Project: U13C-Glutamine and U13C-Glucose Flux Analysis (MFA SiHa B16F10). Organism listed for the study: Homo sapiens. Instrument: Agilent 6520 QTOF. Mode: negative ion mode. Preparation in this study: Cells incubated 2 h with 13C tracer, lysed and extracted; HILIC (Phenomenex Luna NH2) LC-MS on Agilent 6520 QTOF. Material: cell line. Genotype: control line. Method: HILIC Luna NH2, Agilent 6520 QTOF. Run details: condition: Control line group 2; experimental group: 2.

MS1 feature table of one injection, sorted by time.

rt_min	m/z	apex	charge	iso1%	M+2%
27.55	312.986	2.6e3	-	-	-
27.56	517.092	1.5e3	-	-	-
27.58	519.110	3.3e3	-	-	-
27.58	146.028	1.9e3	-	-	-
27.60	521.108	1.8e3	1	37	-
27.60	196.992	1.3e3	-	-	-
27.60	304.169	1.2e3	-	-	-
27.61	196.904	2.0e3	-	-	-
27.61	235.109	1.2e3	-	-	-
27.61	609.354	1.1e3	-	-	-
27.65	345.011	1.3e3	-	-	-
27.65	277.122	1.2e3	-	-	-
27.66	192.906	1.1e3	-	-	-
27.68	196.995	1.4e3	-	-	-
27.70	520.112	1.6e3	-	-	-
27.70	390.254	1.4e3	-	-	-
27.70	519.330	1.0e3	-	-	-
27.71	272.883	1.4e3	-	-	-
27.71	325.022	1.2e3	-	-	-
27.71	435.275	1.0e3	-	-	-
27.73	267.148	2.2e3	-	-	-
27.73	603.066	2.1e3	-	-	-
27.73	192.904	1.4e3	-	-	-
27.75	270.883	1.5e3	-	-	-
27.75	223.028	1.1e3	-	-	-
27.76	217.098	1.1e3	-	-	-
27.78	261.127	1.6e3	-	-	-
27.78	483.298	1.2e3	-	-	-
27.78	390.246	1.1e3	-	-	-
27.78	275.882	1.0e3	-	-	-
27.80	546.108	1.0e3	-	-	-
27.81	468.163	1.7e3	-	-	-
27.81	268.152	1.2e3	-	-	-
27.81	643.361	1.0e3	-	-	-
27.83	311.113	2.0e3	-	-	-
27.83	233.046	1.6e3	-	-	-
27.83	364.887	1.5e3	-	-	-
27.83	235.112	1.2e3	-	-	-
27.83	168.964	1.2e3	-	-	-
27.85	427.138	2.3e3	1	40	-
27.85	195.033	1.9e3	-	-	-
27.85	647.074	1.2e3	-	-	-
27.88	177.040	2.0e3	-	-	-
27.88	517.111	1.2e3	-	-	-
27.90	150.934	1.2e3	-	-	-
27.90	569.099	1.1e3	-	-	-
27.91	463.281	1.1e3	-	-	-
27.93	210.926	2.9e3	-	-	-
27.93	285.045	2.1e3	-	-	-
27.93	261.126	1.3e3	-	-	-
27.95	176.927	1.1e3	-	-	-
27.96	318.149	1.6e3	1	32	-
27.96	217.101	1.1e3	-	-	-
27.96	291.099	1.1e3	-	-	-
27.98	235.181	2.5e3	-	-	-
27.98	372.867	1.8e3	-	-	-
27.98	247.046	1.6e3	-	-	-
27.98	270.884	1.4e3	-	-	-
27.98	413.872	1.2e3	-	-	-
28.00	265.004	1.4e3	-	-	-
28.01	267.146	2.1e3	-	-	-
28.01	358.880	1.0e3	-	-	-
28.03	333.269	1.2e3	-	-	-
28.03	439.875	1.1e3	-	-	-
28.05	413.824	1.8e3	-	-	-
28.06	257.924	2.0e3	-	-	-
28.06	578.816	1.8e3	-	-	-
28.06	254.906	1.3e3	-	-	-
28.06	514.946	1.3e3	-	-	-
28.06	788.540	1.1e3	-	-	-
28.06	418.244	1.0e3	-	-	-
28.08	536.806	2.0e3	-	-	-
28.08	433.136	1.2e3	-	-	-
28.08	612.786	1.1e3	-	-	-
28.08	437.970	1.0e3	-	-	-
28.10	533.811	1.5e3	-	-	-
28.10	594.775	1.4e3	-	-	-
28.11	270.881	1.3e3	-	-	-
28.13	465.161	3.5e3	-	-	-
28.13	535.808	2.4e3	-	-	-
28.13	415.874	1.6e3	-	-	-
28.13	519.848	1.1e3	-	-	-
28.13	325.027	1.1e3	-	-	-
28.13	261.129	1.1e3	-	-	-
28.15	194.936	3.3e3	-	-	-
28.15	364.889	1.8e3	-	-	-
28.15	481.174	1.7e3	-	-	-
28.15	205.159	1.4e3	-	-	-
28.15	254.908	1.1e3	-	-	-
28.16	339.897	1.1e3	-	-	-
28.18	288.909	3.2e3	-	-	-
28.18	157.123	1.4e3	-	-	-
28.18	366.886	1.2e3	-	-	-
28.18	291.101	1.1e3	-	-	-
28.18	297.154	1.0e3	-	-	-
28.20	515.150	1.9e3	-	-	-
28.20	447.271	1.6e3	-	-	-
28.20	539.143	1.3e3	-	-	-
28.21	480.177	3.6e3	-	-	-
28.21	267.147	2.0e3	-	-	-
28.23	171.138	1.1e3	-	-	-
28.25	398.863	4.3e3	1	26	-
28.25	436.969	2.7e3	-	-	-
28.25	270.882	1.5e3	-	-	-
28.25	249.029	1.0e3	-	-	-
28.26	816.573	1.4e3	1	57	-
28.26	413.825	1.4e3	-	-	-
28.28	264.007	2.2e3	-	-	-
28.28	458.829	1.7e3	-	-	-
28.28	356.995	1.7e3	-	-	-
28.30	259.922	1.2e3	-	-	-
28.30	500.840	1.2e3	-	-	-
28.31	416.871	1.3e3	-	-	-
28.31	261.126	1.1e3	-	-	-
28.33	390.300	1.7e3	-	-	-
28.33	612.785	1.4e3	-	-	-
28.33	176.929	1.3e3	-	-	-
28.33	442.870	1.0e3	-	-	-
28.35	406.157	1.9e3	-	-	-
28.38	196.906	1.6e3	-	-	-
28.38	313.250	1.0e3	-	-	-
28.38	380.908	1.0e3	-	-	-
28.40	518.848	2.2e3	-	-	-
28.40	192.904	1.5e3	-	-	-
28.40	150.934	1.2e3	-	-	-
28.41	416.873	1.1e3	-	-	-
28.41	261.128	1.1e3	-	-	-
28.43	228.204	1.3e3	-	-	-
28.45	285.047	2.2e3	-	-	-
28.45	517.090	1.2e3	-	-	-
28.46	293.175	1.6e3	-	-	-
28.46	325.024	1.4e3	-	-	-
28.46	477.839	1.2e3	-	-	-
28.46	407.267	1.0e3	-	-	-
28.48	413.872	1.4e3	-	-	-
28.48	533.812	1.4e3	-	-	-
28.50	447.265	1.1e3	-	-	-
28.50	199.171	1.0e3	-	-	-
28.51	476.840	4.2e3	-	-	-
28.51	410.246	1.6e3	-	-	-
28.51	330.990	1.3e3	-	-	-
28.51	407.259	1.0e3	-	-	-
28.53	552.817	2.1e3	-	-	-
28.53	517.851	1.2e3	-	-	-
28.55	268.153	1.1e3	-	-	-
28.56	701.513	1.2e3	-	-	-
28.58	553.194	1.7e3	1	54	-
28.58	434.968	1.4e3	-	-	-
28.58	469.242	1.2e3	-	-	-
28.58	297.153	1.1e3	-	-	-
28.58	443.131	1.0e3	-	-	-
28.60	447.273	1.3e3	-	-	-
28.61	473.845	3.6e3	-	-	-
28.61	367.243	3.5e3	1	28	-
28.61	247.044	1.8e3	-	-	-
28.61	318.149	1.4e3	-	-	-
28.61	168.964	1.2e3	-	-	-
28.61	439.878	1.1e3	-	-	-
28.63	393.289	2.6e3	-	-	-
28.63	134.973	1.1e3	-	-	-
28.65	193.056	1.5e3	-	-	-
28.66	267.147	2.0e3	-	-	-
28.66	312.986	1.6e3	-	-	-
28.68	176.928	1.2e3	-	-	-
28.68	339.895	1.2e3	-	-	-
28.68	334.146	1.1e3	-	-	-
28.68	304.169	1.0e3	-	-	-
28.70	194.936	3.3e3	-	-	-
28.70	196.905	1.4e3	-	-	-
28.70	291.092	1.1e3	-	-	-
28.71	475.299	1.2e3	-	-	-
28.71	209.067	1.1e3	-	-	-
28.71	235.111	1.0e3	-	-	-
28.73	369.241	1.5e3	-	-	-
28.73	361.189	1.2e3	-	-	-
28.75	264.006	2.0e3	-	-	-
28.75	279.162	1.1e3	-	-	-
28.76	406.160	2.0e3	-	-	-
28.76	196.994	1.2e3	-	-	-
28.78	660.200	1.6e3	-	-	-
28.80	325.027	1.3e3	-	-	-
28.80	475.304	1.0e3	-	-	-
28.81	120.036	1.6e3	-	-	-
28.81	407.263	1.3e3	-	-	-
28.83	195.033	2.0e3	-	-	-
28.83	176.929	1.4e3	-	-	-
28.85	434.972	1.7e3	-	-	-
28.85	318.148	1.3e3	-	-	-
28.85	228.205	1.0e3	-	-	-
28.85	494.959	1.0e3	-	-	-
28.86	404.232	1.0e3	-	-	-
28.90	177.040	2.1e3	-	-	-
28.91	447.266	1.1e3	-	-	-
28.93	659.198	3.2e3	-	-	-
28.93	455.834	1.3e3	-	-	-
28.93	719.214	1.2e3	-	-	-
28.96	333.270	1.2e3	-	-	-
28.98	433.291	1.2e3	-	-	-
29.00	457.831	2.0e3	-	-	-
29.03	275.107	2.4e3	-	-	-
29.03	150.935	1.4e3	-	-	-
29.05	325.030	1.2e3	-	-	-
29.05	287.911	1.1e3	-	-	-
29.05	155.059	1.1e3	-	-	-
29.06	210.928	3.7e3	-	-	-
29.06	552.817	1.4e3	1	53	-
29.06	143.107	1.2e3	-	-	-
29.06	353.855	1.1e3	-	-	-
29.06	199.171	1.0e3	-	-	-
29.08	196.902	1.4e3	-	-	-
29.08	199.169	1.2e3	-	-	-
29.10	745.557	4.1e3	-	-	-
29.10	233.044	1.9e3	-	-	-
29.10	263.099	1.1e3	-	-	-
29.11	432.260	1.2e3	-	-	-
29.13	208.071	2.4e3	-	-	-
29.13	334.142	1.2e3	-	-	-
29.13	594.775	1.1e3	-	-	-
29.13	380.972	1.1e3	-	-	-
29.15	356.997	2.0e3	-	-	-
29.15	270.882	1.3e3	-	-	-
29.15	196.994	1.1e3	-	-	-
29.18	430.973	1.1e3	-	-	-
29.18	261.127	1.1e3	-	-	-
29.20	747.555	1.2e3	-	-	-
29.20	209.065	1.0e3	-	-	-
29.21	433.290	1.2e3	-	-	-
29.21	413.849	1.0e3	-	-	-
29.23	330.988	1.1e3	-	-	-
29.25	517.089	1.2e3	-	-	-
29.25	835.532	1.1e3	-	-	-
29.25	270.934	1.0e3	-	-	-
29.26	673.251	1.2e3	-	-	-
29.26	339.896	1.0e3	-	-	-
29.30	746.558	1.7e3	-	-	-
29.31	265.004	1.2e3	-	-	-
29.35	361.186	1.1e3	-	-	-
29.35	168.964	1.0e3	-	-	-
29.35	141.016	1.0e3	-	-	-
29.36	885.549	3.2e3	-	-	-
29.36	211.077	2.2e3	-	-	-
29.38	371.869	1.1e3	-	-	-
29.41	886.551	1.8e3	1	84	-
29.41	267.148	1.6e3	-	-	-
29.41	259.921	1.0e3	-	-	-
29.43	413.823	1.0e3	-	-	-
29.45	367.241	1.1e3	-	-	-
29.46	272.881	1.0e3	-	-	-
29.48	143.107	1.2e3	-	-	-
29.48	270.881	1.1e3	-	-	-
29.50	325.027	1.4e3	-	-	-
29.50	494.958	1.0e3	-	-	-
29.51	822.587	1.8e3	-	-	-
29.53	249.030	1.6e3	-	-	-
29.55	747.543	1.1e3	1	76	47
29.55	330.991	1.1e3	-	-	-
29.55	795.313	1.1e3	-	-	-
29.56	289.057	2.6e3	-	-	-
29.60	285.047	2.1e3	-	-	-
29.60	120.038	2.1e3	-	-	-
29.61	291.100	1.3e3	-	-	-
29.61	157.121	1.1e3	-	-	-
29.65	770.568	1.1e3	-	-	-
29.66	430.833	1.5e3	-	-	-
29.66	134.973	1.3e3	-	-	-
29.70	747.552	1.1e3	-	-	-
29.70	875.675	1.0e3	-	-	-
29.73	194.936	3.1e3	-	-	-
29.76	727.576	1.0e3	-	-	-
29.78	176.928	1.1e3	-	-	-
29.78	272.100	1.0e3	-	-	-
29.81	209.068	1.2e3	-	-	-
29.83	823.592	1.5e3	-	-	-
29.85	264.009	1.5e3	-	-	-
29.85	146.030	1.4e3	-	-	-
29.85	318.889	1.4e3	-	-	-
29.85	849.622	1.3e3	-	-	-
29.86	249.032	1.5e3	-	-	-
29.86	311.902	1.0e3	-	-	-
29.88	434.971	1.4e3	-	-	-
29.90	306.078	1.4e3	-	-	-
29.93	214.913	1.4e3	-	-	-
29.93	254.904	1.2e3	-	-	-
29.93	863.563	1.2e3	-	-	-
29.93	417.073	1.0e3	-	-	-
29.95	196.905	1.0e3	-	-	-
30.00	312.986	1.2e3	-	-	-
30.01	318.886	1.3e3	-	-	-
30.03	289.059	2.4e3	-	-	-
30.05	370.865	2.5e3	-	-	-
30.08	176.045	4.2e3	-	-	-
30.08	788.544	1.7e3	1	58	-
30.10	157.123	1.6e3	-	-	-
30.10	354.856	1.2e3	-	-	-
30.11	465.144	1.5e3	-	-	-
30.11	417.068	1.2e3	-	-	-
30.13	874.672	1.7e3	-	-	-
30.15	793.308	3.2e3	-	-	-
30.16	726.578	1.7e3	-	-	-
30.18	288.909	2.6e3	-	-	-
30.18	872.689	1.8e3	-	-	-
30.18	192.903	1.1e3	-	-	-
30.20	794.310	2.3e3	1	54	23
30.20	168.962	1.1e3	-	-	-
30.21	830.287	1.3e3	-	-	-
30.21	334.144	1.1e3	-	-	-
30.23	195.032	1.4e3	-	-	-
30.23	465.172	1.3e3	-	-	-
30.23	312.989	1.0e3	-	-	-
30.25	831.284	1.2e3	-	-	-
30.28	829.285	1.7e3	-	-	-
30.30	291.097	1.2e3	-	-	-
30.31	465.123	1.5e3	-	-	-
30.31	264.008	1.4e3	-	-	-
30.33	873.673	3.0e3	-	-	-
30.33	318.887	1.3e3	-	-	-
30.33	318.147	1.3e3	-	-	-
30.35	822.589	2.7e3	-	-	-
30.35	820.599	2.4e3	-	-	-
30.36	871.688	2.9e3	-	-	-
30.36	193.055	2.3e3	-	-	-
30.36	306.075	1.6e3	-	-	-
30.38	209.068	1.6e3	-	-	-
30.38	778.573	1.3e3	-	-	-
30.38	306.081	1.1e3	-	-	-
30.40	265.007	1.0e3	-	-	-
30.41	194.904	1.6e3	-	-	-
30.43	439.116	1.1e3	-	-	-
30.46	257.927	1.0e3	-	-	-
30.48	844.605	1.9e3	-	-	-
30.50	194.936	2.7e3	-	-	-
30.50	417.075	1.2e3	-	-	-
30.50	440.877	1.1e3	-	-	-
30.50	212.079	1.0e3	-	-	-
30.51	356.994	2.2e3	-	-	-
30.51	176.930	1.2e3	-	-	-
30.53	821.603	1.5e3	-	-	-
30.56	192.069	1.4e3	-	-	-
30.56	367.243	1.3e3	-	-	-
30.56	291.102	1.1e3	-	-	-
30.58	457.832	1.3e3	-	-	-
30.60	958.971	1.2e3	-	-	-
30.60	176.927	1.2e3	-	-	-
30.61	257.924	1.3e3	-	-	-
30.61	134.972	1.2e3	-	-	-
30.61	150.937	1.0e3	-	-	-
30.65	327.027	1.0e3	-	-	-
30.66	845.640	1.2e3	-	-	-
30.66	439.113	1.1e3	-	-	-
30.70	275.105	2.1e3	-	-	-
30.70	417.072	1.4e3	-	-	-
30.70	443.131	1.3e3	-	-	-
30.70	455.835	1.2e3	-	-	-
30.71	778.576	1.2e3	-	-	-
30.76	982.999	2.6e3	1	23	-
30.76	997.013	2.1e3	-	-	-
30.76	325.028	1.7e3	-	-	-
30.80	249.029	1.5e3	-	-	-
30.80	306.076	1.2e3	-	-	-
30.80	434.975	1.1e3	-	-	-
30.81	274.879	1.6e3	-	-	-
30.83	1001.919	3.5e3	-	-	-
30.83	806.988	2.5e3	-	-	-
30.83	1041.041	1.8e3	-	-	-
30.83	691.976	1.0e3	-	-	-
30.85	318.149	1.1e3	-	-	-
30.85	173.076	1.0e3	-	-	-
30.86	406.159	2.0e3	-	-	-
30.86	465.150	1.5e3	-	-	-
30.90	255.232	2.9e3	-	-	-
30.90	253.019	1.8e3	-	-	-
30.91	999.921	3.1e3	-	-	-
30.91	847.634	2.6e3	-	-	-
30.91	845.639	1.1e3	-	-	-
30.91	141.016	1.1e3	-	-	-
30.93	176.930	1.2e3	-	-	-
30.95	465.159	1.5e3	-	-	-
30.96	848.610	4.2e3	1	61	-
30.98	233.046	2.0e3	-	-	-
30.98	332.272	1.2e3	-	-	-
31.00	846.623	3.7e3	-	-	-
31.01	274.883	1.3e3	-	-	-
31.01	874.666	1.3e3	-	-	-
31.01	264.009	1.1e3	-	-	-
31.03	850.620	1.4e3	-	-	-
31.03	214.915	1.2e3	-	-	-
31.05	116.968	2.2e3	-	-	-
31.05	325.034	1.4e3	-	-	-
31.05	134.978	1.1e3	-	-	-
31.06	335.908	3.2e3	-	-	-
31.06	193.061	2.2e3	-	-	-
31.06	275.112	1.8e3	-	-	-
31.06	463.324	1.2e3	-	-	-
31.08	286.917	4.3e3	-	-	-
31.08	456.832	2.5e3	-	-	-
31.08	177.046	2.0e3	-	-	-
31.08	211.085	2.0e3	-	-	-
31.08	288.915	1.9e3	-	-	-
31.10	194.945	3.1e3	-	-	-
31.10	283.270	2.7e3	1	24	-
